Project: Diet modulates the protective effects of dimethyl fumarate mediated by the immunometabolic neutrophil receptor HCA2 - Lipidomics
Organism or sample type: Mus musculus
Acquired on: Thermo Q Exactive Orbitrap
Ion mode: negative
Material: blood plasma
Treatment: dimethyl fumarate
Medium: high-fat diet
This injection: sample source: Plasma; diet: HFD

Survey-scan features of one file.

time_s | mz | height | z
314 | 792.863 | 4.4e4 | -
316 | 455.390 | 8.2e4 | 1
316 | 450.367 | 5.3e4 | -
316 | 596.439 | 5.0e4 | -
317 | 609.475 | 1.8e5 | 1
317 | 508.357 | 1.2e5 | 1
317 | 499.379 | 6.0e4 | -
319 | 573.454 | 4.0e5 | 1
319 | 535.309 | 8.0e4 | -
319 | 631.457 | 5.4e4 | 1
319 | 571.438 | 4.5e4 | -
319 | 552.299 | 4.5e4 | -
320 | 595.436 | 1.3e5 | -
320 | 547.309 | 1.3e5 | 1
320 | 610.411 | 8.1e4 | 1
320 | 564.299 | 7.4e4 | -
320 | 548.410 | 6.9e4 | 1
320 | 608.432 | 6.3e4 | 1
320 | 595.496 | 6.3e4 | 1
320 | 472.348 | 6.0e4 | -
320 | 550.389 | 5.9e4 | 1
320 | 615.297 | 5.8e4 | -
320 | 683.284 | 3.9e4 | -
323 | 492.347 | 3.1e5 | 1
323 | 552.369 | 5.7e4 | 1
323 | 518.363 | 5.1e4 | 1
324 | 522.394 | 2.0e5 | 1
324 | 582.416 | 1.8e5 | 1
324 | 422.308 | 9.5e4 | 1
324 | 446.332 | 6.1e4 | 1
326 | 588.432 | 9.2e4 | 1
329 | 501.396 | 4.2e5 | 1
329 | 523.378 | 1.6e5 | 1
329 | 698.480 | 6.7e4 | 1
329 | 463.323 | 4.2e4 | 1
331 | 494.363 | 2.9e5 | 1
331 | 480.311 | 7.6e4 | -
334 | 427.323 | 1.4e5 | 1
334 | 947.508 | 6.6e4 | 1
335 | 477.396 | 6.6e4 | 1
337 | 590.447 | 1.3e5 | 1
340 | 818.558 | 1.3e5 | 1
340 | 1081.320 | 7.2e4 | -
342 | 673.394 | 6.2e5 | 1
342 | 923.508 | 3.5e5 | 1
342 | 809.370 | 2.4e5 | 1
342 | 877.358 | 2.1e5 | 1
342 | 741.382 | 2.1e5 | 1
342 | 561.324 | 1.4e5 | -
342 | 762.536 | 1.4e5 | 1
342 | 945.345 | 1.3e5 | 1
342 | 1013.334 | 9.7e4 | 1
342 | 945.490 | 8.9e4 | 1
342 | 663.366 | 8.4e4 | -
342 | 690.385 | 7.5e4 | 1
342 | 1013.477 | 5.4e4 | -
342 | 867.328 | 4.5e4 | -
342 | 799.340 | 4.3e4 | -
342 | 629.311 | 3.9e4 | -
344 | 691.505 | 3.4e5 | 1
344 | 577.485 | 5.8e4 | -
346 | 804.508 | 4.1e5 | 1
346 | 631.483 | 2.3e5 | 1
346 | 940.483 | 1.5e5 | 1
346 | 872.495 | 1.5e5 | -
346 | 656.887 | 1.1e5 | -
346 | 1008.471 | 1.0e5 | -
346 | 615.946 | 7.8e4 | -
346 | 1076.457 | 7.4e4 | -
346 | 564.937 | 4.4e4 | -
349 | 520.911 | 2.9e5 | 1
349 | 588.899 | 2.7e5 | -
349 | 293.176 | 2.3e5 | -
349 | 997.444 | 2.0e5 | -
349 | 793.482 | 1.7e5 | -
349 | 465.341 | 1.6e5 | -
349 | 368.242 | 1.6e5 | -
349 | 675.405 | 1.6e5 | -
349 | 827.166 | 1.5e5 | -
349 | 1109.695 | 1.5e5 | 1
349 | 759.178 | 1.4e5 | -
349 | 1065.434 | 1.4e5 | 1
349 | 602.915 | 1.1e5 | -
349 | 311.169 | 1.0e5 | -
349 | 459.328 | 9.4e4 | 1
349 | 667.458 | 9.0e4 | -
349 | 623.202 | 8.6e4 | -
349 | 597.452 | 8.0e4 | -
349 | 487.227 | 7.1e4 | -
349 | 452.923 | 7.0e4 | -
349 | 442.092 | 6.9e4 | -
349 | 555.215 | 6.9e4 | -
349 | 906.524 | 6.7e4 | -
349 | 525.394 | 6.7e4 | -
349 | 930.458 | 6.6e4 | -
349 | 718.429 | 6.5e4 | -
349 | 751.921 | 5.7e4 | -
349 | 537.901 | 5.0e4 | -
349 | 659.353 | 4.5e4 | -
349 | 572.438 | 4.3e4 | -
